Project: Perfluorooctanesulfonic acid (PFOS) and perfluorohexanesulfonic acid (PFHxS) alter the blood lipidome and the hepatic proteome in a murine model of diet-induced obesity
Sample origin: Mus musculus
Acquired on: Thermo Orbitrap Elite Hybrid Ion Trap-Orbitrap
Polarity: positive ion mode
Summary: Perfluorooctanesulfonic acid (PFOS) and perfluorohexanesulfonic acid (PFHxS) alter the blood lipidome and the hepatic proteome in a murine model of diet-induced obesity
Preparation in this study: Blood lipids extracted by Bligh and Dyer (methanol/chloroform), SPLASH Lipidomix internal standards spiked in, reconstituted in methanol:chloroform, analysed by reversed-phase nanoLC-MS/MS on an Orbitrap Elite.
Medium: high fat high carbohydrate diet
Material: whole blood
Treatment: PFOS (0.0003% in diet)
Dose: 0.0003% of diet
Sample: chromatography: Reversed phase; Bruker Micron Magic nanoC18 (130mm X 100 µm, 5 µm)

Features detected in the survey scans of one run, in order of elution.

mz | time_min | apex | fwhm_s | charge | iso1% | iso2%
759.221 | 50.20 | 9.0e3 | 27 | - | - | -
354.346 | 50.34 | 1.0e4 | 68 | - | - | -
491.035 | 50.41 | 1.2e4 | 79 | - | - | -
787.108 | 50.41 | 1.2e4 | 58 | - | - | -
583.119 | 50.41 | 1.2e4 | 55 | - | - | -
358.049 | 50.41 | 1.1e4 | 63 | - | - | -
550.628 | 50.41 | 1.1e4 | 71 | - | - | -
714.090 | 50.41 | 8.6e3 | 27 | - | - | -
414.063 | 50.41 | 7.9e3 | 48 | - | - | -
686.181 | 50.47 | 1.2e4 | 48 | - | - | -
475.040 | 50.47 | 1.2e4 | 58 | - | - | -
763.179 | 50.47 | 1.2e4 | 40 | - | - | -
766.213 | 50.47 | 1.1e4 | 31 | - | - | -
582.102 | 50.47 | 1.1e4 | 55 | - | - | -
803.242 | 50.47 | 1.1e4 | 32 | - | - | -
1023.216 | 50.47 | 1.1e4 | 23 | - | - | -
1054.294 | 50.47 | 1.1e4 | 51 | 1 | 104 | -
1025.216 | 50.47 | 1.0e4 | 27 | - | - | -
1060.251 | 50.47 | 9.2e3 | 51 | - | - | -
563.111 | 50.47 | 9.0e3 | 67 | - | - | -
771.078 | 50.47 | 8.7e3 | 31 | - | - | -
623.076 | 50.47 | 8.3e3 | 27 | - | - | -
689.230 | 50.53 | 1.1e4 | 39 | - | - | -
559.131 | 50.53 | 9.2e3 | 55 | - | - | -
809.585 | 50.79 | 7.0e3 | 87 | - | - | -
360.066 | 50.93 | 4.3e3 | 58 | - | - | -
413.266 | 51.07 | 6.1e3 | 28 | - | - | -
832.581 | 51.07 | 5.2e3 | 28 | - | - | -
455.350 | 51.07 | 4.6e3 | 41 | - | - | -
455.313 | 51.07 | 3.8e3 | 54 | - | - | -
370.355 | 51.07 | 3.3e3 | 24 | - | - | -
836.613 | 51.07 | 3.0e3 | 28 | - | - | -
397.117 | 51.13 | 5.8e3 | 74 | - | - | -
381.297 | 51.20 | 6.9e3 | 78 | - | - | -
519.101 | 51.20 | 4.3e3 | 12 | - | - | -
765.524 | 51.20 | 2.5e3 | 54 | - | - | -
578.522 | 51.48 | 2.3e3 | 130 | - | - | -
516.306 | 51.54 | 3.7e3 | 38 | - | - | -
381.315 | 51.54 | 2.0e3 | 54 | - | - | -
677.296 | 51.54 | 1.9e3 | 51 | - | - | -
757.553 | 51.62 | 8.2e3 | 42 | - | - | -
813.682 | 51.62 | 6.9e3 | 38 | 1 | 54 | -
385.178 | 51.62 | 4.4e3 | 63 | - | - | -
353.267 | 51.62 | 3.4e3 | 58 | - | - | -
759.635 | 51.62 | 3.2e3 | 42 | - | - | -
798.562 | 51.62 | 2.2e3 | 34 | - | - | -
363.196 | 51.62 | 2.0e3 | 124 | - | - | -
441.334 | 51.62 | 1.9e3 | 38 | - | - | -
675.542 | 51.62 | 1.8e3 | 38 | - | - | -
542.321 | 51.69 | 1.2e4 | 38 | 1 | 32 | -
524.370 | 51.69 | 1.1e4 | 47 | 1 | 29 | -
468.308 | 51.69 | 1.1e4 | 29 | 1 | 24 | -
399.326 | 51.69 | 1.0e4 | 91 | - | - | -
811.665 | 51.69 | 6.7e3 | 42 | 1 | 61 | -
482.324 | 51.69 | 6.2e3 | 42 | - | - | -
738.645 | 51.69 | 6.1e3 | 42 | 1 | 55 | -
577.518 | 51.69 | 5.4e3 | 47 | - | - | -
810.502 | 51.69 | 5.1e3 | 34 | 1 | 58 | -
608.357 | 51.69 | 4.8e3 | 47 | - | - | -
627.533 | 51.69 | 4.6e3 | 43 | 1 | 52 | -
570.356 | 51.69 | 4.5e3 | 38 | 1 | 41 | -
725.554 | 51.69 | 4.5e3 | 42 | 1 | 47 | -
360.322 | 51.69 | 4.2e3 | 58 | - | - | -
464.313 | 51.69 | 4.1e3 | 67 | - | - | -
785.649 | 51.69 | 4.1e3 | 38 | 1 | 58 | -
504.305 | 51.69 | 3.8e3 | 38 | - | - | -
763.602 | 51.69 | 3.6e3 | 30 | - | - | -
365.284 | 51.69 | 3.6e3 | 34 | - | - | -
450.298 | 51.69 | 3.4e3 | 47 | - | - | -
775.593 | 51.69 | 3.4e3 | 62 | - | - | -
364.260 | 51.69 | 3.3e3 | 83 | - | - | -
636.421 | 51.69 | 3.0e3 | 47 | - | - | -
748.438 | 51.69 | 3.0e3 | 25 | - | - | -
361.273 | 51.69 | 2.8e3 | 119 | - | - | -
608.394 | 51.69 | 2.7e3 | 42 | - | - | -
625.517 | 51.69 | 2.7e3 | 54 | - | - | -
633.394 | 51.69 | 2.5e3 | 34 | - | - | -
788.669 | 51.69 | 2.5e3 | 50 | - | - | -
805.553 | 51.69 | 2.3e3 | 38 | - | - | -
746.568 | 51.69 | 2.2e3 | 34 | - | - | -
772.546 | 51.69 | 2.1e3 | 38 | - | - | -
424.327 | 51.69 | 2.1e3 | 34 | - | - | -
856.510 | 51.69 | 2.0e3 | 59 | - | - | -
575.503 | 51.69 | 2.0e3 | 50 | - | - | -
512.334 | 51.69 | 2.0e3 | 17 | - | - | -
828.549 | 51.69 | 1.9e3 | 42 | - | - | -
368.339 | 51.69 | 1.9e3 | 47 | - | - | -
601.520 | 51.69 | 1.9e3 | 34 | - | - | -
381.279 | 51.69 | 1.8e3 | 29 | - | - | -
604.362 | 51.69 | 1.7e3 | 42 | - | - | -
778.448 | 51.69 | 1.7e3 | 21 | - | - | -
414.270 | 51.69 | 1.7e3 | 57 | - | - | -
647.501 | 51.76 | 1.0e4 | 67 | 1 | 47 | -
603.535 | 51.76 | 5.3e3 | 86 | 1 | 47 | -
623.501 | 51.76 | 3.7e3 | 66 | - | - | -
580.360 | 51.76 | 3.4e3 | 47 | - | - | -
439.341 | 51.76 | 3.1e3 | 54 | - | - | -
811.159 | 51.76 | 3.1e3 | 38 | 1 | 74 | -
522.345 | 51.76 | 2.6e3 | 34 | - | - | -
737.576 | 51.76 | 2.5e3 | 43 | 1 | 75 | -
